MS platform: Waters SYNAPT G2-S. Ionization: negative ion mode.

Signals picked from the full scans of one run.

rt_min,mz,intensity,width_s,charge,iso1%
11.96,185.006,3.0e2,53,-,-
11.96,394.884,2.7e2,41,-,-
11.96,281.906,2.1e2,40,-,-
11.96,678.700,1.9e2,57,-,-
12.04,422.821,8.0e2,198,-,-
12.04,508.777,5.8e2,25,-,-
12.04,786.661,5.4e2,161,1,35
12.04,620.838,5.0e2,33,-,-
12.04,433.854,3.0e2,57,-,-
12.04,637.810,2.6e2,53,-,-
12.04,604.860,2.5e2,60,-,-
12.04,848.618,2.5e2,41,-,-
12.04,685.729,2.5e2,105,-,-
12.04,174.933,2.2e2,52,-,-
12.10,616.739,1.2e3,150,-,-
12.10,700.697,1.0e3,77,-,-
12.10,574.765,7.7e2,101,-,-
12.10,366.862,7.3e2,150,-,-
12.10,806.715,7.1e2,48,-,-
12.10,321.205,7.1e2,85,-,-
12.10,506.782,6.6e2,28,-,-
12.10,298.876,4.8e2,130,-,-
12.10,632.703,3.8e2,77,-,-
12.10,351.217,3.7e2,43,-,-
12.10,746.678,2.7e2,37,-,-
12.10,196.023,2.3e2,37,-,-
12.18,590.738,7.8e2,77,-,-
12.18,506.778,6.9e2,85,-,-
12.18,354.835,6.6e2,141,-,-
12.18,592.736,5.0e2,88,-,-
12.18,344.872,4.2e2,141,-,-
12.18,491.349,2.3e2,28,-,-
12.18,564.736,1.6e2,32,-,-
12.24,380.836,9.8e2,92,-,-
12.24,576.764,7.6e2,35,-,-
12.24,228.883,4.7e2,93,-,-
12.24,737.740,3.8e2,65,-,-
12.24,814.666,3.7e2,141,-,-
12.24,816.677,3.6e2,65,-,-
12.24,569.829,3.1e2,53,-,-
12.24,795.690,2.6e2,113,-,-
12.24,782.711,2.4e2,41,-,-
12.24,410.857,2.4e2,85,-,-
12.24,672.751,2.1e2,41,-,-
12.32,844.616,4.2e2,113,-,-
12.32,428.831,3.9e2,162,-,-
12.32,790.754,3.8e2,32,-,-
12.32,821.707,3.6e2,25,-,-
12.32,351.212,3.0e2,32,-,-
12.32,776.624,2.6e2,28,-,-
12.32,340.998,1.9e2,72,-,-
12.37,350.889,1.1e3,130,-,-
12.37,534.780,6.8e2,141,-,-
12.37,340.859,5.2e2,77,-,-
12.37,117.928,3.7e2,53,-,-
12.37,585.793,3.5e2,28,-,-
12.37,837.683,3.2e2,61,-,-
12.37,604.763,2.6e2,35,-,-
12.37,779.716,2.5e2,20,-,-
12.37,666.726,2.0e2,33,-,-
12.37,263.957,1.9e2,45,-,-
12.37,832.727,1.9e2,40,-,-
12.43,296.878,1.4e3,105,-,-
12.43,548.754,6.4e2,81,-,-
12.43,118.929,4.1e2,48,-,-
12.43,842.609,3.6e2,53,-,-
12.43,550.746,2.8e2,17,-,-
12.43,604.860,2.5e2,25,-,-
12.43,762.650,1.8e2,23,-,-
12.51,838.668,1.3e3,153,-,-
12.51,524.750,3.8e2,110,-,-
12.51,812.706,3.6e2,40,-,-
12.51,209.077,3.2e2,65,-,-
12.51,730.704,2.6e2,41,-,-
12.51,840.654,2.4e2,57,-,-
12.51,774.634,2.2e2,60,-,-
12.51,129.936,2.0e2,45,-,-
12.57,768.684,1.5e3,134,1,23
12.57,518.806,1.1e3,138,-,-
12.57,125.928,4.7e2,186,-,-
12.57,126.932,3.6e2,52,-,-
12.57,174.933,3.1e2,45,-,-
12.57,818.673,2.7e2,97,-,-
12.57,648.760,1.4e2,48,-,-
12.65,810.665,7.7e2,73,1,26
12.65,790.746,5.9e2,32,-,-
12.65,145.924,4.2e2,28,-,-
12.65,840.708,3.6e2,60,-,-
12.65,138.019,3.5e2,92,-,-
12.65,440.790,3.3e2,37,-,-
12.65,134.060,3.2e2,255,-,-
12.65,202.927,3.1e2,45,-,-
12.65,716.670,3.0e2,77,-,-
12.65,570.811,2.9e2,24,-,-
12.65,808.697,2.6e2,33,-,-
12.65,157.931,2.3e2,44,-,-
12.65,831.660,1.6e2,41,-,-
12.65,722.696,1.6e2,40,-,-
12.71,784.658,8.6e2,73,1,28
12.71,828.643,6.9e2,28,-,-
12.71,213.013,5.7e2,100,-,-
12.71,522.753,5.6e2,57,-,-
12.71,492.804,4.6e2,50,-,-
12.71,272.873,3.6e2,52,-,-
12.71,632.716,3.6e2,72,-,-
12.71,618.743,3.3e2,32,-,-
12.71,800.638,3.2e2,37,-,-
12.71,814.702,3.0e2,40,-,-
12.71,692.669,2.9e2,133,-,-
12.71,246.035,2.7e2,113,-,-
12.71,834.648,2.6e2,77,-,-
12.71,544.810,1.7e2,21,-,-
12.71,132.867,1.6e2,37,-,-
12.79,754.710,1.2e3,163,-,-
12.79,282.904,8.1e2,146,-,-
12.79,742.682,7.8e2,97,-,-
12.79,270.876,6.8e2,186,-,-
12.79,464.791,5.3e2,45,-,-
12.79,805.726,5.0e2,44,-,-
12.79,237.942,5.0e2,137,-,-
12.79,796.736,3.2e2,60,-,-
12.79,788.667,2.7e2,24,-,-
12.79,826.655,2.7e2,25,-,-
12.79,520.805,2.3e2,88,-,-
12.79,617.737,2.0e2,24,-,-
12.85,738.737,1.5e3,68,-,-
12.85,178.050,1.2e3,263,-,-
12.85,434.848,1.1e3,110,-,-
12.85,450.821,7.1e2,85,-,-
12.85,212.919,6.0e2,121,-,-
12.85,846.709,4.0e2,24,-,-
12.85,798.695,4.0e2,33,-,-
12.85,832.651,3.7e2,41,-,-
12.85,606.713,3.6e2,117,-,-
12.85,846.620,3.5e2,68,-,-
12.85,634.719,3.2e2,80,-,-
12.85,690.667,3.0e2,85,-,-
12.85,382.838,2.6e2,37,-,-
12.85,790.678,2.4e2,37,-,-
12.90,674.697,6.6e2,193,-,-
12.90,842.620,4.9e2,57,-,-
12.90,608.710,3.1e2,61,-,-
12.90,182.921,2.8e2,32,-,-
12.98,532.781,1.6e3,186,-,-
12.98,686.723,1.0e3,61,-,-
12.98,658.725,8.8e2,61,-,-
12.98,760.657,3.8e2,32,-,-
12.98,356.153,3.6e2,53,-,-
12.98,632.722,3.5e2,50,-,-
12.98,151.011,3.4e2,100,-,-
12.98,412.860,2.7e2,15,-,-
12.98,748.694,2.5e2,68,-,-
13.04,826.641,9.3e2,45,-,-
13.04,338.862,8.6e2,230,-,-
13.04,758.657,7.5e2,45,-,-
13.04,464.799,4.1e2,68,-,-
13.04,256.900,3.7e2,35,-,-
13.04,296.867,3.3e2,45,-,-
13.04,812.715,2.7e2,37,-,-
13.12,353.196,1.3e3,40,1,25
13.12,602.766,1.1e3,141,-,-
13.12,824.696,4.1e2,48,-,-
13.12,808.718,3.9e2,48,-,-
13.12,340.862,3.9e2,24,-,-
13.12,842.693,2.4e2,28,-,-
13.12,786.703,2.3e2,85,-,-
13.18,654.777,1.3e3,32,-,-
13.18,502.833,1.2e3,97,-,-
13.18,794.694,9.0e2,68,-,-
13.18,796.692,7.5e2,57,-,-
13.18,710.736,7.0e2,137,-,-
13.18,839.715,5.1e2,32,-,-
13.18,324.887,4.8e2,45,-,-
13.18,832.737,4.8e2,15,-,-
13.18,740.736,3.6e2,48,-,-
13.18,825.724,3.2e2,15,-,-
13.18,180.922,3.2e2,40,-,-
13.26,846.704,1.2e3,32,-,-
13.26,774.774,1.1e3,15,-,-
13.26,694.762,8.7e2,20,-,-
13.26,778.720,8.1e2,32,-,-
13.26,626.776,7.7e2,20,-,-
13.26,762.748,7.6e2,15,-,-
13.26,780.720,7.2e2,15,-,-
13.26,622.831,6.9e2,20,-,-
13.26,678.788,6.5e2,15,-,-
13.26,334.916,6.4e2,80,-,-
13.26,313.160,6.1e2,33,-,-
13.26,696.755,5.7e2,20,-,-
13.26,838.718,4.9e2,37,-,-
13.26,538.874,4.3e2,15,-,-
13.26,476.828,3.6e2,80,-,-
13.26,114.989,1.8e2,37,-,-
13.32,236.958,1.6e3,12,-,-
13.32,842.760,8.5e2,24,-,-
13.32,458.860,8.2e2,12,-,-
13.32,542.817,7.9e2,15,-,-
13.32,374.901,7.5e2,15,-,-
13.32,470.887,6.9e2,28,-,-
13.32,690.817,6.6e2,20,-,-
13.32,628.774,6.0e2,15,-,-
13.32,544.815,5.2e2,15,-,-
13.38,129.975,1.2e3,17,-,-
13.38,339.196,9.4e2,20,-,-
13.38,299.915,6.5e2,32,-,-
13.46,136.862,8.8e2,40,-,-
13.46,141.935,5.8e2,21,-,-
13.46,191.917,3.2e2,25,-,-
13.52,136.891,1.3e3,20,-,-
13.52,185.883,1.3e3,20,-,-
13.52,184.875,1.2e3,16,-,-
13.52,229.872,1.2e3,36,-,-
13.52,288.615,1.0e3,12,-,-
13.52,114.934,8.6e2,12,-,-
13.52,280.618,7.6e2,16,-,-
13.52,231.870,5.9e2,20,-,-
13.52,170.870,4.0e2,20,-,-
13.52,136.909,3.0e2,28,-,-
13.60,225.895,1.7e3,20,-,-
13.60,215.866,1.1e3,16,-,-
13.60,217.861,1.0e3,23,-,-
13.60,168.988,9.8e2,16,-,-
13.60,137.898,9.6e2,16,-,-
13.60,238.075,9.4e2,16,-,-
13.60,342.820,8.4e2,23,-,-
13.60,346.796,6.0e2,16,-,-
13.60,187.879,5.8e2,16,-,-
13.60,279.853,5.7e2,23,-,-
13.60,550.789,5.5e2,16,-,-
13.60,410.804,5.5e2,24,-,-
13.60,197.901,4.5e2,16,-,-
13.60,339.822,4.4e2,36,-,-
13.60,416.841,4.2e2,28,-,-
13.60,186.873,3.3e2,20,-,-
13.60,414.783,3.2e2,24,-,-
13.60,252.828,3.2e2,24,-,-
13.60,295.829,2.8e2,23,-,-
13.60,341.827,2.7e2,28,-,-
13.60,297.824,2.7e2,23,-,-
13.60,225.057,2.6e2,20,-,-
13.60,171.877,2.5e2,16,-,-
13.60,221.875,2.3e2,28,-,-
13.60,196.920,1.5e2,51,-,-
13.65,143.935,1.5e3,24,-,-
13.65,307.852,1.3e3,31,-,-
13.65,365.880,1.2e3,28,-,-
13.65,218.866,1.0e3,28,-,-
13.65,482.803,9.0e2,24,-,-
13.65,102.948,8.5e2,36,-,-
13.65,149.994,7.6e2,28,-,-
13.65,191.934,6.8e2,28,-,-
13.65,233.928,6.7e2,39,-,-
13.65,117.935,6.1e2,59,-,-
13.65,152.923,5.2e2,20,-,-
13.65,308.858,4.9e2,20,-,-
13.65,340.830,4.7e2,33,-,-
13.65,486.779,4.3e2,31,-,-
13.65,309.853,3.8e2,31,-,-
13.65,205.932,2.9e2,15,-,-
13.65,592.717,1.9e2,28,-,-
13.73,263.863,9.7e2,31,-,-
13.73,194.904,9.4e2,49,-,-
13.73,163.940,7.9e2,48,-,-
13.73,278.850,7.5e2,36,-,-
13.73,206.971,7.1e2,39,-,-
13.73,418.838,7.0e2,20,-,-
13.73,495.730,5.4e2,15,-,-
13.73,150.915,5.2e2,67,-,-
13.73,391.838,3.9e2,51,-,-
13.73,354.831,3.8e2,60,-,-
13.73,407.810,3.6e2,20,-,-
13.73,250.839,3.1e2,31,-,-
13.73,388.798,3.0e2,64,-,-
13.73,776.625,2.0e2,16,-,-
13.73,637.716,1.9e2,24,-,-
13.73,379.816,1.7e2,20,-,-
13.73,162.982,1.4e2,28,-,-
13.79,424.811,1.5e3,43,1,25
13.79,488.820,1.3e3,28,1,20
13.79,294.827,9.3e2,33,-,-
13.79,149.907,9.3e2,33,-,-
13.79,285.907,4.7e2,41,-,-
13.79,265.824,4.5e2,31,-,-
13.79,428.787,3.5e2,36,-,-
13.79,273.886,3.4e2,36,-,-
13.79,456.782,3.0e2,36,-,-
13.79,486.826,2.4e2,20,-,-
13.79,394.886,2.3e2,64,-,-
13.79,475.795,2.0e2,56,-,-
13.79,287.886,2.0e2,75,-,-
13.79,303.909,1.8e2,39,-,-
13.79,659.696,1.8e2,44,-,-
13.79,508.762,1.7e2,31,-,-
13.85,492.797,9.6e2,48,-,-
13.85,323.851,6.9e2,39,-,-
13.85,211.907,5.9e2,56,-,-
13.85,595.686,5.2e2,28,-,-
13.85,556.805,4.7e2,48,-,-
13.85,459.824,3.9e2,28,-,-
13.85,359.866,3.9e2,51,-,-
13.85,463.762,3.7e2,28,-,-
13.85,624.791,3.6e2,31,-,-
13.85,227.883,3.5e2,20,-,-
13.85,318.873,3.0e2,41,-,-
13.85,346.836,3.0e2,39,-,-
13.85,422.818,2.9e2,23,-,-
13.85,263.103,2.8e2,36,-,-
13.85,433.868,2.6e2,67,-,-
13.85,147.935,2.6e2,33,-,-
13.85,446.756,2.3e2,28,-,-
13.85,176.959,2.0e2,36,-,-
13.85,264.870,2.0e2,20,-,-
13.85,422.837,1.7e2,43,-,-
13.92,291.880,6.7e2,56,-,-
13.92,237.906,6.5e2,48,-,-
13.92,240.900,6.2e2,32,-,-
13.92,395.776,4.2e2,36,-,-
13.92,196.910,3.8e2,32,-,-
13.92,443.824,3.4e2,24,-,-
13.92,166.910,3.1e2,51,-,-
13.92,506.765,3.1e2,24,-,-
13.92,459.828,3.0e2,44,-,-
13.92,247.891,3.0e2,31,-,-
13.92,531.746,2.9e2,28,-,-
13.92,281.851,2.6e2,24,-,-
13.92,385.868,2.3e2,31,-,-
13.92,199.940,2.2e2,52,-,-
13.98,161.925,7.3e2,48,-,-
13.98,427.852,4.0e2,67,-,-
13.98,272.878,3.6e2,36,-,-
13.98,410.778,1.8e2,52,-,-
13.98,341.857,1.5e2,28,-,-
13.98,331.839,1.5e2,23,-,-
14.06,241.883,5.0e2,36,-,-
14.06,618.777,1.8e2,43,-,-
14.12,527.808,3.1e2,56,-,-
14.12,245.860,2.7e2,28,-,-
14.12,478.761,2.4e2,56,-,-
14.12,679.751,1.5e2,24,-,-
14.20,574.747,2.8e2,52,-,-
14.20,349.848,2.6e2,36,-,-
14.20,560.782,2.3e2,44,-,-
14.20,245.875,2.2e2,44,-,-
14.20,692.775,1.6e2,36,-,-
14.20,506.758,1.4e2,24,-,-
14.20,604.859,1.3e2,36,-,-
14.25,439.879,3.6e2,48,-,-
14.25,520.898,2.3e2,41,-,-
14.25,248.907,2.0e2,44,-,-
14.25,507.769,1.6e2,32,-,-
14.31,245.857,3.7e2,83,-,-
14.39,241.881,4.9e2,31,-,-
14.39,514.880,3.4e2,39,-,-
14.52,244.878,2.9e2,60,-,-
14.52,396.997,2.8e2,31,-,-
14.66,582.762,2.3e2,56,-,-
